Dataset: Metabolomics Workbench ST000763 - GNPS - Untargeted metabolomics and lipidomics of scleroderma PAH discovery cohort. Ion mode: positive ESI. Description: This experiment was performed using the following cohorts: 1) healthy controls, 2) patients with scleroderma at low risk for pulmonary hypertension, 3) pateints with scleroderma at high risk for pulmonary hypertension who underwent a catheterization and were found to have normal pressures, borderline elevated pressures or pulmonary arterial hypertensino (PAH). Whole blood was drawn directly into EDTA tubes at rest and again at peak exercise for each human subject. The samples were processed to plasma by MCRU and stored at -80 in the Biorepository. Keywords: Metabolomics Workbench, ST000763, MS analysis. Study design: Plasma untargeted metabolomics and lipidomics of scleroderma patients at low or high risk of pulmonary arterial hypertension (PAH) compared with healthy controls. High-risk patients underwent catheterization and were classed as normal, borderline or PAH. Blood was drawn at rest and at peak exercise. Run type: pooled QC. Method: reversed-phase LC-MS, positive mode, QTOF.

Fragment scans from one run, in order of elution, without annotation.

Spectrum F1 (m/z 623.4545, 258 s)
peak,m/e,relative abundance
1,59.060,4
2,59.068,2
3,100.113,10
4,101.121,2
5,540.248,4
6,545.275,6
7,563.325,4
8,588.312,4
9,623.459,100

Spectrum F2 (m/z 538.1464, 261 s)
peak,m/e,relative abundance
1,207.033,52
2,223.064,98
3,281.051,100
4,297.082,13
5,299.065,13
6,326.973,6
7,387.900,4
8,415.030,8
9,459.870,4
10,503.100,8
11,521.121,49
12,538.148,42

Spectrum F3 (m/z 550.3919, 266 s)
peak,m/e,relative abundance
1,137.093,5
2,165.092,100
3,205.119,15
4,429.376,27
5,550.392,35

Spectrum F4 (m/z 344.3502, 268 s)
peak,m/e,relative abundance
1,98.985,8
2,152.064,5
3,153.072,3
4,174.990,5
5,215.024,7
6,228.092,3
7,233.034,3
8,251.000,9
9,251.043,4
10,327.006,16
11,327.077,61
12,327.200,7
13,344.350,100

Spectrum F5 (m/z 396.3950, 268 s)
peak,m/e,relative abundance
1,59.063,100
2,100.111,6
3,396.397,100

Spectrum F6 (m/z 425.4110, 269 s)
peak,m/e,relative abundance
1,88.077,100
2,88.114,60
3,100.115,7
4,201.050,5
5,326.285,5
6,425.409,81

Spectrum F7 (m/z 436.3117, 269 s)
peak,m/e,relative abundance
1,149.022,30
2,153.059,5
3,167.036,4
4,250.145,5
5,279.154,5
6,282.168,6
7,296.185,4
8,334.245,5
9,338.238,8
10,374.277,11
11,376.290,67
12,391.277,19
13,391.295,6
14,400.330,6
15,418.335,12
16,436.313,100

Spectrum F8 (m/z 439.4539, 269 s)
peak,m/e,relative abundance
1,100.112,74
2,100.122,11
3,101.117,42
4,102.133,79
5,213.121,25
6,376.285,65
7,439.460,100

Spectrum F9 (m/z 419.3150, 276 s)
peak,m/e,relative abundance
1,71.089,15
2,85.103,7
3,149.023,63
4,167.037,21
5,293.179,50
6,419.310,100

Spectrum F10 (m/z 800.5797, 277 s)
peak,m/e,relative abundance
1,184.072,17
2,641.505,7
3,782.564,63
4,800.572,100

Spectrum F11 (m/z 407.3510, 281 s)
peak,m/e,relative abundance
1,125.061,2
2,141.054,18
3,179.101,2
4,365.349,1
5,371.338,7
6,407.352,100

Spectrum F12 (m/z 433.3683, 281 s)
peak,m/e,relative abundance
1,84.085,3
2,113.058,10
3,155.072,13
4,167.067,6
5,265.056,10
6,433.369,100

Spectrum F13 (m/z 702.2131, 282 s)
peak,m/e,relative abundance
1,207.033,5
2,223.065,14
3,266.999,12
4,281.051,20
5,297.082,10
6,315.091,3
7,341.017,29
8,355.070,59
9,371.100,58
10,429.089,40
11,445.120,40
12,519.142,3
13,651.137,3
14,667.175,14
15,702.211,100

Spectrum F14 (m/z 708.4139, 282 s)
peak,m/e,relative abundance
1,88.077,2
2,88.112,12
3,345.008,1
4,357.066,1
5,359.069,1
6,374.101,1
7,509.183,1
8,565.242,1
9,621.304,2
10,708.404,100

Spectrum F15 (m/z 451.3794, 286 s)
peak,m/e,relative abundance
1,59.065,58
2,100.116,19
3,177.092,100
4,307.218,66
5,368.215,72
6,451.376,60

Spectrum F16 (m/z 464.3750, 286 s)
peak,m/e,relative abundance
1,74.099,27
2,88.116,5
3,419.314,16
4,419.337,16
5,447.091,16
6,464.372,100

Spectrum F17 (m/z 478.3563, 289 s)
peak,m/e,relative abundance
1,88.076,22
2,88.112,100

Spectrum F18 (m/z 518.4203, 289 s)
peak,m/e,relative abundance
1,83.088,3
2,100.113,50
3,518.421,100

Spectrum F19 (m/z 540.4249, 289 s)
peak,m/e,relative abundance
1,88.113,4
2,100.107,2
3,100.114,9
4,283.045,10
5,409.342,2
6,418.026,5
7,496.310,6
8,523.447,4
9,540.428,100

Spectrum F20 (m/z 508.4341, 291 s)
peak,m/e,relative abundance
1,88.072,4
2,100.116,21
3,508.435,100

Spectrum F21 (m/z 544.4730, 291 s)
peak,m/e,relative abundance
1,100.113,100
2,509.325,55

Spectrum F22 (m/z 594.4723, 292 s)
peak,m/e,relative abundance
1,83.087,3
2,100.113,30
3,165.086,4
4,307.221,4
5,419.361,6
6,456.999,20
7,495.366,20
8,594.477,100

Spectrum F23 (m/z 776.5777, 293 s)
peak,m/e,relative abundance
1,124.997,1
2,184.074,11
3,185.081,2
4,386.144,1
5,616.186,2
6,617.186,12
7,716.281,3
8,716.369,2
9,716.461,3
10,741.582,1
11,776.573,100

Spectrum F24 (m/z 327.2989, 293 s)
peak,m/e,relative abundance
1,77.040,11
2,80.977,16
3,98.985,100
4,100.110,12
5,152.064,10
6,153.070,18
7,171.083,5
8,174.993,48
9,215.025,21
10,228.097,6
11,229.096,5
12,251.003,63
13,251.050,23
14,309.072,9
15,310.169,7
16,310.180,7

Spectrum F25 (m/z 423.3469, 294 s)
peak,m/e,relative abundance
1,57.077,4
2,71.087,8
3,85.063,4
4,85.102,7
5,139.074,5
6,147.082,5
7,151.074,18
8,163.107,6
9,165.090,23
10,177.089,33
11,179.110,9
12,187.118,11
13,193.132,5
14,195.103,6
15,209.119,5
16,214.995,22
17,215.145,5
18,219.139,11
19,223.130,5
20,223.142,8
21,243.187,7
22,247.167,7
23,251.171,12
24,265.183,13
25,275.197,7
26,279.199,11
27,293.217,21
28,301.028,8
29,321.241,22
30,340.199,4
31,363.020,4
32,363.259,8
33,373.321,20
34,391.326,7
35,405.333,38
36,423.343,100

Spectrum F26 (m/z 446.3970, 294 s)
peak,m/e,relative abundance
1,165.091,86
2,179.105,9
3,205.124,4
4,404.335,4
5,411.365,6
6,428.378,30
7,429.370,100
8,446.396,17

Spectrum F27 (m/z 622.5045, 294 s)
peak,m/e,relative abundance
1,100.114,16
2,277.211,5
3,445.369,100
4,484.317,21
5,505.395,14
6,505.413,14
7,527.228,7
8,539.239,30
9,557.253,30
10,562.335,15
11,562.365,31

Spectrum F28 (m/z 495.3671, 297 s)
peak,m/e,relative abundance
1,100.114,8
2,125.057,4
3,153.051,14
4,379.363,29
5,413.263,100
6,419.353,75
7,495.363,56

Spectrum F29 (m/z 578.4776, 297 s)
peak,m/e,relative abundance
1,100.111,19
2,263.270,12
3,427.356,8
4,543.476,59
5,561.487,100
6,576.583,5
7,578.482,65

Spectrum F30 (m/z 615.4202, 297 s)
peak,m/e,relative abundance
1,59.062,2
2,100.113,2
3,452.355,3
4,553.318,4
5,615.417,100

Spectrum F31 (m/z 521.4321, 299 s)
peak,m/e,relative abundance
1,59.063,63
2,184.069,7
3,521.439,100

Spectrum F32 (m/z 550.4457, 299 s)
peak,m/e,relative abundance
1,55.058,3
2,88.073,19
3,88.113,40
4,100.111,11
5,165.090,5
6,204.981,12
7,318.114,9
8,407.189,8
9,445.384,5
10,463.236,3
11,490.251,8
12,490.278,14
13,507.377,3
14,550.443,100

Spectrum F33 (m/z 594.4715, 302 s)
peak,m/e,relative abundance
1,100.114,24
2,397.365,5
3,457.018,20
4,477.396,12
5,487.055,34
6,577.481,14
7,594.467,100

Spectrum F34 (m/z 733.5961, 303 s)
peak,m/e,relative abundance
1,184.073,30
2,675.542,100
3,733.595,14

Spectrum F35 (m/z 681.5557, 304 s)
peak,m/e,relative abundance
1,468.469,5
2,492.460,1
3,492.478,2
4,498.484,24
5,622.470,33
6,622.514,2
7,681.549,100

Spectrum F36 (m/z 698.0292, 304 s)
peak,m/e,relative abundance
1,514.459,80
2,515.465,12
3,638.448,100
4,639.455,19
5,698.027,9

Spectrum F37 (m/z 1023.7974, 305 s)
peak,m/e,relative abundance
1,184.073,17
2,262.256,7
3,514.458,5
4,518.490,10
5,519.496,17
6,638.448,17
7,675.541,100
8,686.529,6
9,697.520,68
10,861.623,5
11,1005.653,30
12,1023.792,64

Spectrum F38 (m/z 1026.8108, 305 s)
peak,m/e,relative abundance
1,514.458,9
2,622.476,10
3,638.450,27
4,680.532,6
5,681.548,26
6,697.524,100
7,698.505,4
8,698.531,13
9,846.566,5
10,1026.811,70

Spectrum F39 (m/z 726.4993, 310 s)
peak,m/e,relative abundance
1,184.075,42
2,185.081,2
3,541.471,7
4,543.481,6
5,666.462,4
6,667.438,3
7,667.469,9
8,667.497,3
9,726.508,100

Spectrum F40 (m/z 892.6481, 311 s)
peak,m/e,relative abundance
1,59.066,1
2,184.073,3
3,492.481,3
4,492.490,3
5,510.498,3
6,596.283,2
7,623.506,3
8,709.520,1
9,723.546,13
10,724.546,3
11,816.570,11
12,816.581,2
13,832.480,4
14,832.509,1
15,833.508,9
16,834.562,17
17,834.599,1
18,834.612,7
19,840.495,2
20,892.636,100
